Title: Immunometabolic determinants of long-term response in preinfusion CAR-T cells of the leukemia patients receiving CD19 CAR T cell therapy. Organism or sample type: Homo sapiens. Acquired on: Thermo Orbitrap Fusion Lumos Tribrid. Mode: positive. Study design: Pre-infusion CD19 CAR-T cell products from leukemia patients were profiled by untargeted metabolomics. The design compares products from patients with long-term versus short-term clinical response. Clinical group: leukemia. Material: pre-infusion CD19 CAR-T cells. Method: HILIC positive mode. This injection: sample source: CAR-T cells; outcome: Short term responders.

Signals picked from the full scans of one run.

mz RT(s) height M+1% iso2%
247.0939 55 4.1e5 - -
156.1131 55 3.6e5 - -
165.1133 55 3.5e5 - -
376.3422 55 2.7e5 - -
178.1089 55 2.6e5 - -
231.1357 55 1.4e5 - -
212.2009 55 1.3e5 - -
511.4374 55 1.1e5 - -
500.2438 56 9.3e5 27 -
359.3155 56 7.1e5 - -
242.2116 56 6.5e5 - -
536.3429 56 5.9e5 - -
97.0647 56 5.9e5 - -
257.0573 56 5.6e5 - -
324.2899 56 5.5e5 - -
417.3364 56 5.1e5 31 -
383.3157 56 4.8e5 - -
481.2489 56 4.4e5 - -
438.3789 56 4.2e5 - -
452.3946 56 3.1e5 - -
193.1588 56 2.5e5 - -
211.1693 56 1.7e5 - -
255.1591 56 1.6e5 - -
366.3224 56 1.6e5 - -
362.2172 56 1.3e5 - -
330.2639 56 1.1e5 - -
399.3256 57 6.9e5 25 -
380.3319 57 5.0e5 34 -
628.1838 57 4.5e5 - -
424.3634 57 4.2e5 - -
348.3109 57 4.1e5 - -
214.1802 57 3.9e5 - -
283.1667 57 3.6e5 - -
217.1196 57 3.1e5 - -
328.3212 57 3.0e5 - -
318.1915 57 3.0e5 - -
365.3201 57 2.9e5 - -
376.3057 57 2.1e5 - -
192.1244 57 2.1e5 - -
159.0805 57 1.9e5 - -
501.3060 57 1.9e5 - -
298.2745 57 1.7e5 - -
722.4319 57 1.7e5 - -
95.0491 57 1.2e5 - -
299.2582 57 1.3e6 - -
253.2526 57 9.5e5 - -
326.3055 57 8.2e5 - -
281.2475 57 8.1e5 - -
319.2996 57 7.4e5 - -
395.2767 57 7.4e5 - -
522.3271 57 6.4e5 - -
296.2585 57 6.1e5 - -
95.0854 57 5.9e5 - -
263.2370 57 3.9e5 - -
111.0804 57 3.4e5 - -
320.3029 57 2.8e5 - -
396.3317 57 2.7e5 - -
334.3108 57 2.4e5 - -
94.0650 57 2.3e5 - -
166.0861 57 2.0e5 - -
244.1545 57 1.5e5 - -
159.1165 57 1.1e5 - -
122.0713 58 1.3e6 - -
161.0821 58 9.7e5 - -
343.1881 58 8.9e5 - -
369.3517 58 8.7e5 - -
136.0868 58 7.0e5 - -
482.4049 58 6.5e5 - -
468.3893 58 4.2e5 - -
120.0556 58 4.0e5 - -
353.2687 58 4.0e5 - -
175.0978 58 3.8e5 - -
107.0603 58 3.1e5 - -
152.0819 58 2.9e5 - -
496.4207 58 2.9e5 - -
308.2950 58 2.7e5 - -
148.0870 58 2.5e5 - -
150.1026 58 2.5e5 - -
431.3519 58 2.3e5 - -
188.0930 58 2.1e5 - -
243.1346 58 2.1e5 - -
108.0555 58 1.9e5 - -
406.1762 58 1.7e5 - -
370.3316 58 6.2e5 34 -
362.2902 58 5.2e5 - -
104.0620 58 5.2e5 - -
109.1011 58 4.5e5 - -
440.3579 58 4.5e5 - -
151.0976 58 4.1e5 - -
106.0651 58 3.7e5 - -
209.0129 58 3.7e5 - -
540.4472 58 3.6e5 - -
115.0541 58 3.3e5 - -
274.1651 58 3.1e5 - -
454.3737 58 2.6e5 - -
299.1489 58 2.5e5 - -
197.1172 58 2.1e5 - -
167.9863 58 2.1e5 - -
367.3358 58 2.1e5 - -
396.3473 58 2.0e5 - -
125.0960 58 1.8e5 - -
202.1225 58 1.8e5 - -
137.1324 58 1.6e5 - -
93.0698 58 1.2e5 - -
460.2693 59 1.1e6 - -
446.2530 59 7.1e5 - -
398.3417 59 6.9e5 - -
133.0647 59 6.9e5 - -
526.4311 59 6.7e5 25 -
453.1674 59 5.9e5 - -
368.3159 59 5.6e5 - -
103.0542 59 5.5e5 - -
514.2796 59 5.3e5 - -
112.0505 59 4.7e5 - -
117.0698 59 4.5e5 - -
103.8020 59 4.3e5 - -
279.1227 59 3.7e5 - -
263.1278 59 3.7e5 - -
190.1088 59 3.6e5 - -
345.2637 59 3.5e5 - -
103.8042 59 3.0e5 - -
132.0807 59 2.8e5 - -
382.3169 59 2.7e5 - -
277.1071 59 2.6e5 - -
366.3001 59 2.5e5 - -
320.2068 59 1.6e5 - -
79.0416 59 1.5e5 - -
251.1278 59 1.2e5 - -
267.1227 60 1.2e6 - -
357.3001 60 9.5e5 - -
202.1086 60 9.4e5 - -
178.2834 60 8.8e5 - -
125.0709 60 8.5e5 - -
369.2635 60 8.2e5 - -
149.0822 60 8.2e5 - -
103.0753 60 7.8e5 - -
179.0928 60 6.6e5 - -
115.0501 60 6.2e5 - -
512.4150 60 5.8e5 - -
96.0555 60 5.8e5 - -
138.1025 60 5.3e5 - -
76.0392 60 5.1e5 - -
381.3151 60 4.8e5 - -
167.0927 60 4.4e5 - -
138.0662 60 3.8e5 - -
165.0769 60 3.4e5 - -
350.3052 60 3.1e5 - -
502.2797 60 2.8e5 - -
165.0909 60 2.3e5 - -
408.2233 60 2.2e5 - -
229.1196 60 2.1e5 - -
180.1018 60 2.0e5 - -
176.0930 60 2.0e5 - -
376.2330 60 1.8e5 - -
215.1279 60 1.7e5 - -
171.1491 60 1.1e6 - -
121.0647 60 6.8e5 - -
297.1335 60 5.9e5 - -
484.3843 60 4.4e5 - -
295.2270 60 4.4e5 - -
241.1083 60 3.9e5 - -
280.2635 60 3.4e5 - -
179.1067 60 3.3e5 - -
109.0647 60 3.2e5 - -
123.1168 60 2.8e5 - -
279.2319 60 2.8e5 - -
164.1069 60 2.3e5 - -
133.1011 60 1.9e5 - -
363.2896 61 9.7e5 - -
97.0647 61 7.5e5 - -
336.2015 61 6.0e5 - -
371.2793 61 6.0e5 - -
290.1600 61 4.9e5 - -
139.0753 61 4.8e5 - -
137.0959 61 4.6e5 - -
169.0859 61 4.4e5 - -
556.4419 61 4.2e5 - -
183.1017 61 3.4e5 - -
195.1379 61 3.3e5 - -
193.1223 61 3.2e5 - -
153.0910 61 2.8e5 - -
177.1275 61 2.2e5 - -
796.6200 61 1.0e6 - -
688.5260 61 6.2e5 - -
337.2740 61 5.5e5 - -
772.6205 61 5.5e5 - -
361.2739 61 5.2e5 - -
795.5704 61 5.1e5 - -
212.1645 61 4.2e5 - -
200.9967 61 3.4e5 - -
84.0631 61 2.8e5 - -
196.0038 62 1.3e6 - -
766.5365 62 1.2e6 - -
690.5429 62 1.1e6 - -
796.5836 62 1.0e6 - -
692.5223 62 1.0e6 - -
798.5993 62 1.0e6 - -
360.3625 62 1.0e6 - -
87.1758 62 1.0e6 - -
199.9991 62 1.0e6 - -
664.5274 62 9.9e5 - -
742.5376 62 9.9e5 - -
778.5374 62 9.4e5 36 -
87.3996 62 9.2e5 - -
750.5423 62 9.1e5 - -
81.3960 62 8.7e5 - -
716.5221 62 7.6e5 59 -
742.5749 62 7.6e5 - -
84.6205 62 6.8e5 - -
623.4836 62 6.6e5 - -
575.5032 62 6.5e5 - -
158.9724 62 6.2e5 - -
676.4903 62 5.8e5 - -
725.5305 62 5.7e5 - -
764.5205 62 5.5e5 - -
648.4955 62 4.9e5 - -
790.5722 62 4.6e5 - -
775.5662 62 4.3e5 - -
87.5111 62 4.2e5 - -
690.4709 62 4.1e5 - -
788.5422 62 3.8e5 - -
599.5033 62 3.7e5 - -
714.5059 62 2.7e5 - -
651.4758 62 2.5e5 - -
113.1072 63 1.1e6 - -
748.5487 63 6.4e5 - -
676.4545 63 5.5e5 - -
690.5064 63 4.9e5 - -
368.3522 63 1.2e6 - -
636.4230 63 8.1e5 32 -
664.4545 63 4.4e5 - -
680.4489 63 2.1e5 - -
256.2998 64 1.2e6 - -
677.5557 64 3.9e5 - -
340.3210 64 3.5e5 - -
366.3365 64 3.5e5 - -
622.4075 64 4.4e5 - -
342.3366 65 7.2e5 - -
200.2008 65 6.7e5 - -
445.2466 65 3.8e5 - -
344.2277 65 3.4e5 - -
147.1128 66 8.2e5 - -
302.3055 66 7.3e5 - -
330.3367 66 6.2e5 - -
182.1653 66 5.0e5 - -
184.2060 66 4.8e5 - -
100.1119 66 3.2e5 - -
272.2945 66 2.8e5 - -
200.2373 66 1.2e6 - -
372.2432 66 5.5e5 - -
143.1178 66 4.0e5 - -
397.9628 66 4.0e5 - -
189.1232 66 3.6e5 - -
268.1040 66 3.5e5 - -
230.2480 66 3.3e5 - -
594.3766 67 6.9e5 - -
275.2775 67 5.8e5 - -
526.3613 67 5.1e5 - -
537.1661 67 4.4e5 - -
131.0813 67 3.6e5 - -
201.0697 67 3.5e5 - -
197.1283 67 3.0e5 - -
181.0261 67 8.3e5 - -
428.3732 67 7.1e5 - -
239.1491 67 6.9e5 - -
488.3007 67 5.6e5 - -
426.3580 67 5.5e5 - -
165.1384 67 4.4e5 - -
388.2542 67 4.2e5 - -
608.3900 67 3.9e5 - -
96.0443 67 3.9e5 - -
178.9863 67 3.6e5 - -
101.1072 67 3.4e5 - -
180.1018 67 3.2e5 - -
538.1637 67 2.9e5 - -
124.0523 68 9.5e5 - -
218.2114 68 5.3e5 - -
580.3608 68 4.9e5 - -
219.1128 68 4.7e5 - -
209.1382 68 4.6e5 - -
177.1386 68 3.7e5 - -
86.0963 68 3.3e5 - -
358.2275 68 2.6e5 - -
358.2433 68 2.4e5 - -
78.1747 68 2.3e5 - -
165.9909 69 8.8e5 - -
139.9878 69 7.6e5 - -
194.9973 69 7.2e5 - -
689.5590 69 7.2e5 - -
666.4338 69 5.4e5 - -
432.2805 69 3.7e5 - -
436.3550 69 3.5e5 - -
154.0443 69 2.8e5 - -
716.5224 69 2.7e5 - -
153.1386 69 2.4e5 - -
663.4538 69 2.2e5 - -
400.3423 69 9.5e5 37 -
494.3605 69 4.9e5 - -
187.1078 69 4.1e5 - -
167.9862 69 3.5e5 - -
277.1909 69 3.4e5 - -
724.5274 69 3.2e5 - -
217.1046 69 1.7e5 - -
290.1056 70 3.7e5 - -
283.1752 70 3.4e5 - -
384.7722 70 2.4e5 - -
244.2637 70 2.2e5 - -
182.9982 70 2.2e5 - -
129.1022 70 1.1e6 - -
536.1654 70 8.0e5 - -
508.3762 70 6.0e5 - -
480.3447 70 4.5e5 - -
122.0811 70 3.4e5 - -
116.0705 70 3.2e5 - -
172.1332 70 3.1e5 - -
202.1183 70 3.0e5 - -
385.2734 70 2.8e5 - -
230.0047 70 2.6e5 - -
201.1234 70 2.6e5 - -
243.0194 70 2.5e5 - -
156.1383 70 2.3e5 - -
466.3288 71 6.7e5 - -
247.0939 71 3.8e5 - -
318.3007 71 3.3e5 - -
300.2019 71 3.0e5 - -
182.0813 71 2.8e5 - -
117.0658 71 2.7e5 - -
110.0600 71 2.6e5 - -
137.0709 71 2.0e5 - -
227.0093 71 1.3e5 - -
118.0862 72 9.2e5 - -
228.0198 72 8.6e5 - -
346.1316 72 7.7e5 - -
156.1131 72 7.7e5 - -
152.0473 72 6.5e5 - -
209.0129 72 5.2e5 - -
128.0705 72 2.6e5 - -
246.2428 72 2.5e5 - -
496.3398 72 8.7e5 - -
282.2792 72 4.6e5 - -
300.2899 72 3.4e5 - -
224.1758 72 3.0e5 - -
520.3374 72 2.9e5 - -
139.1229 73 1.0e6 - -
364.1424 73 7.5e5 - -
124.0585 73 6.0e5 - -
344.2280 73 3.1e5 - -
123.0916 73 2.6e5 - -
224.1283 73 2.0e5 - -
75.0934 73 1.9e5 - -
124.0393 73 1.6e5 - -
89.0345 73 1.5e5 - -
274.1650 73 1.4e5 - -
396.9790 73 1.3e5 - -
134.0964 73 1.1e5 - -
88.0756 73 1.2e6 - -
102.0913 73 4.2e5 - -
223.1190 73 2.4e5 - -
180.1020 73 2.2e5 - -
150.0913 73 2.1e5 - -
142.1226 73 1.7e5 - -
256.1755 74 1.2e5 - -
130.0862 75 8.5e5 - -
154.0975 75 6.3e5 - -
76.0393 75 5.5e5 - -
86.0600 75 5.5e5 - -
152.0819 75 5.3e5 - -
138.0661 75 4.1e5 - -
225.1347 75 4.0e5 - -
125.0834 75 3.8e5 - -
129.0658 75 3.4e5 - -
141.0658 75 3.4e5 - -
100.0631 75 3.2e5 - -
72.0443 75 3.2e5 - -
181.1084 75 2.9e5 - -
104.0705 75 2.6e5 - -
120.0556 75 2.4e5 - -
354.3369 75 2.3e5 - -
169.0972 75 2.1e5 - -
193.0065 75 2.0e5 - -
195.1380 75 1.9e5 - -
73.0522 75 1.9e5 - -
89.0597 75 1.9e5 - -
171.0765 75 1.9e5 - -
159.0764 75 1.8e5 - -
182.1540 75 1.7e5 - -
99.0683 75 1.7e5 - -
167.1543 75 1.5e5 - -
87.0440 75 1.5e5 - -
90.0549 75 1.5e5 - -
142.0862 75 1.4e5 - -
114.0549 75 1.3e5 - -
101.0597 75 1.3e5 - -
180.1133 75 1.2e5 - -
80.0494 76 7.6e5 - -
185.1286 76 1.0e5 - -
227.1279 76 9.7e4 - -
178.1088 77 3.0e5 - -
231.1354 77 2.1e5 - -
121.0760 77 1.5e5 - -
